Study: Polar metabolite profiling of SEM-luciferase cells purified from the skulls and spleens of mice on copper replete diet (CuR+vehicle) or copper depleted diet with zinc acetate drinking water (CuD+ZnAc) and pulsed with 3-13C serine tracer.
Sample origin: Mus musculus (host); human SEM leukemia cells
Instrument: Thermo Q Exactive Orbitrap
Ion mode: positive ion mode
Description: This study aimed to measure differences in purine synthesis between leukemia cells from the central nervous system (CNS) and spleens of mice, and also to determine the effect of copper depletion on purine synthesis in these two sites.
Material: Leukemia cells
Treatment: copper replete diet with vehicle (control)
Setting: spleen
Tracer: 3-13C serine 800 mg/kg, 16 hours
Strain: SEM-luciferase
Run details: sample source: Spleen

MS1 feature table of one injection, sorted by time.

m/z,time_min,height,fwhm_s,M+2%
361.166,8.44,1.3e6,16,-
378.064,8.44,1.0e6,16,-
249.102,8.44,5.8e5,34,-
118.079,8.44,4.7e5,24,-
361.155,8.44,4.4e5,10,-
274.095,8.44,3.4e5,8,-
276.062,8.44,3.1e5,9,-
306.252,8.44,3.0e5,7,-
253.086,8.44,2.9e5,8,-
172.132,8.44,2.7e5,6,-
154.049,8.44,2.7e5,9,-
228.087,8.46,1.3e6,59,-
191.065,8.46,1.0e6,9,-
270.046,8.46,9.3e5,42,-
263.080,8.46,9.0e5,9,-
224.055,8.46,7.4e5,7,-
347.055,8.46,4.5e5,9,-
166.070,8.46,3.6e5,11,-
620.402,8.46,3.5e5,6,-
294.072,8.46,3.4e5,8,-
177.086,8.48,1.6e6,25,-
393.083,8.48,1.1e6,15,-
348.073,8.48,9.7e5,9,-
190.070,8.48,7.6e5,7,-
157.060,8.48,6.3e5,10,-
360.133,8.48,6.1e5,16,-
412.090,8.48,5.7e5,9,-
383.020,8.48,5.6e5,13,-
199.020,8.48,5.6e5,15,-
250.086,8.48,4.5e5,14,-
86.060,8.48,3.6e5,14,-
70.028,8.48,2.6e5,6,-
471.005,8.50,1.1e6,14,-
74.023,8.50,7.4e5,13,-
516.000,8.50,6.3e5,6,-
412.019,8.50,6.2e5,15,-
284.070,8.50,5.5e5,16,-
365.978,8.50,4.9e5,7,-
308.086,8.52,1.3e6,9,-
104.070,8.52,1.1e6,16,-
204.132,8.52,8.8e5,7,-
168.043,8.52,8.6e5,11,-
284.019,8.52,7.9e5,5,-
522.018,8.52,6.9e5,11,-
567.016,8.52,6.1e5,6,-
342.087,8.52,5.2e5,19,-
247.086,8.52,3.9e5,9,-
155.042,8.54,7.9e5,7,-
390.999,8.54,6.6e5,6,-
116.106,8.54,4.1e5,8,-
280.082,8.54,3.5e5,17,-
511.036,8.56,6.3e5,7,-
227.099,8.56,5.8e5,11,-
339.329,8.56,3.6e5,16,-
444.306,8.56,3.4e5,9,-
490.058,8.56,2.9e5,7,-
371.023,8.56,2.8e5,8,-
148.046,8.58,1.3e6,10,-
529.025,8.58,1.1e6,9,-
463.072,8.58,1.0e6,8,-
478.012,8.58,9.8e5,9,-
581.039,8.58,9.8e5,8,-
473.132,8.58,8.8e5,7,-
508.076,8.58,5.8e5,7,-
665.131,8.58,5.3e5,7,-
287.045,8.58,4.4e5,9,-
227.111,8.58,3.8e5,11,-
273.067,8.60,1.5e6,13,-
347.000,8.60,9.5e5,9,-
172.059,8.60,7.3e5,17,-
425.021,8.60,6.3e5,17,-
788.106,8.60,5.7e5,7,-
390.062,8.60,4.8e5,6,-
266.115,8.60,4.4e5,9,-
85.028,8.62,1.2e6,14,-
131.046,8.62,1.0e6,13,-
443.011,8.62,9.1e5,7,-
603.078,8.62,8.9e5,6,-
224.073,8.62,7.3e5,30,-
497.038,8.62,6.6e5,7,-
345.993,8.62,5.2e5,6,-
80.049,8.62,4.6e5,13,-
82.065,8.62,4.5e5,8,-
664.428,8.62,4.5e5,13,-
113.023,8.62,4.3e5,23,-
245.107,8.62,3.2e5,13,-
647.112,8.64,1.6e6,15,-
353.010,8.64,1.6e6,9,-
639.091,8.64,1.5e6,8,-
587.100,8.64,1.3e6,8,-
88.112,8.64,9.8e5,23,-
295.102,8.64,9.0e5,7,-
625.115,8.64,8.1e5,8,-
529.052,8.64,7.2e5,11,-
328.067,8.64,6.8e5,7,-
156.041,8.64,6.8e5,22,-
91.713,8.64,5.5e5,24,-
136.063,8.64,5.4e5,26,-
75.055,8.64,3.0e5,10,-
351.017,8.65,8.6e5,11,-
